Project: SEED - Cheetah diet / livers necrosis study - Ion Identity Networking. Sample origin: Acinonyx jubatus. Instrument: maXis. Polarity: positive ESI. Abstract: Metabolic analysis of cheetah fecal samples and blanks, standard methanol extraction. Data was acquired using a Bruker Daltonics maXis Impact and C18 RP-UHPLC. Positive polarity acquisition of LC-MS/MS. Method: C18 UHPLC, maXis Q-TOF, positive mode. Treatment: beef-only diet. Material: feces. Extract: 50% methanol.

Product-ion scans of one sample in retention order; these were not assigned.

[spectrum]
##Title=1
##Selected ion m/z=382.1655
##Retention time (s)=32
mass	Relative
84.959	61
138.022	55
156.033	102
174.044	58
184.028	968
185.031	58
192.055	32
202.038	999
203.042	58
204.041	14
220.049	311
221.054	22
255.101	22
283.097	189
284.099	21
301.107	41
302.108	10

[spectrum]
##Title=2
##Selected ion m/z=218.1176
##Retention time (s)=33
mass	Relative
70.066	14
82.067	61
86.096	22
100.076	115
110.071	15
119.049	80
122.058	642
128.054	287
130.066	29
132.044	31
137.060	999
138.022	291
139.025	17
139.052	20
140.068	16
146.065	314
147.068	19
154.019	14
156.010	46
156.033	528
157.040	25
158.058	32
172.006	16
174.044	257
175.046	19
178.058	13
178.090	23
192.054	102

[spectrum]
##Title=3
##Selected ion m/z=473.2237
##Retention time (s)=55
mass	Relative
86.096	27
116.070	172
117.072	32
122.059	37
129.105	26
151.084	36
161.074	31
167.081	38
179.082	30
195.077	623
196.079	77
198.086	37
213.086	37
223.040	26
223.071	999
224.073	111
232.146	73
260.137	54
294.142	122
322.140	151

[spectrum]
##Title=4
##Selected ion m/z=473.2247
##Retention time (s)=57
mass	Relative
116.071	150
161.077	36
166.050	31
173.131	20
188.070	20
195.077	533
196.081	56
212.069	22
223.071	999
224.075	168
232.143	40
241.084	41
276.137	32
294.143	93
322.140	42

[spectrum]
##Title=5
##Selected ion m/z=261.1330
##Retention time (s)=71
mass	Relative
120.078	52
127.008	51
144.081	999
145.016	69
145.084	121
261.130	151

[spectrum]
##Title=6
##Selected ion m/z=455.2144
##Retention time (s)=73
mass	Relative
116.071	60
117.073	34
120.044	37
133.076	42
144.080	33
166.049	57
179.078	38
195.076	559
196.077	114
213.092	49
223.071	999
224.073	114
232.143	91
294.143	132
322.139	118
376.168	38

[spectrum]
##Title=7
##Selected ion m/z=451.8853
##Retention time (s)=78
mass	Relative
70.066	30
110.073	27
116.070	133
120.043	24
121.077	47
122.061	25
133.075	41
150.062	23
166.051	49
167.080	42
189.084	25
195.076	832
196.077	50
223.071	999
224.076	52
232.148	60
235.119	33
294.144	50
295.147	25
322.138	48

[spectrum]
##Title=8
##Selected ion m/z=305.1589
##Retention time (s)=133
mass	Relative
84.082	57
110.074	51
120.079	114
175.120	59
305.156	999

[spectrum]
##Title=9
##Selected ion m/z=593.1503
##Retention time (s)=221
mass	Relative
86.097	56
110.073	48
116.071	52
120.078	104
129.102	80
130.091	52
137.060	246
151.037	52
159.080	49
167.075	51
179.070	360
180.072	100
181.049	999
182.051	65
185.126	52
214.158	49
229.152	62
261.167	58
347.173	51
590.239	72

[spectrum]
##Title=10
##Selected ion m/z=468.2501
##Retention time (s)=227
mass	Relative
86.099	65
110.070	72
156.075	49
169.097	46
180.101	62
199.101	58
211.121	63
285.160	146
343.166	270
344.173	999
345.178	266
466.292	80

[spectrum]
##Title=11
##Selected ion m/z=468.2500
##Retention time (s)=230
mass	Relative
110.071	92
120.083	57
156.077	155
180.103	47
188.075	38
213.124	38
285.161	219
296.202	30
343.166	153
344.171	999
345.177	200
346.180	35

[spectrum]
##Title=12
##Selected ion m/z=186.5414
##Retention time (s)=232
mass	Relative
84.958	84
91.054	87
100.998	45
118.039	56
119.047	51
120.056	43
137.022	82
147.010	345
147.983	68
148.989	40
149.019	65
152.065	151
153.068	71
155.083	42
156.015	253
160.027	45
165.020	260
165.071	63
166.027	46
169.066	82
174.026	999
181.065	195
183.034	111
184.003	46
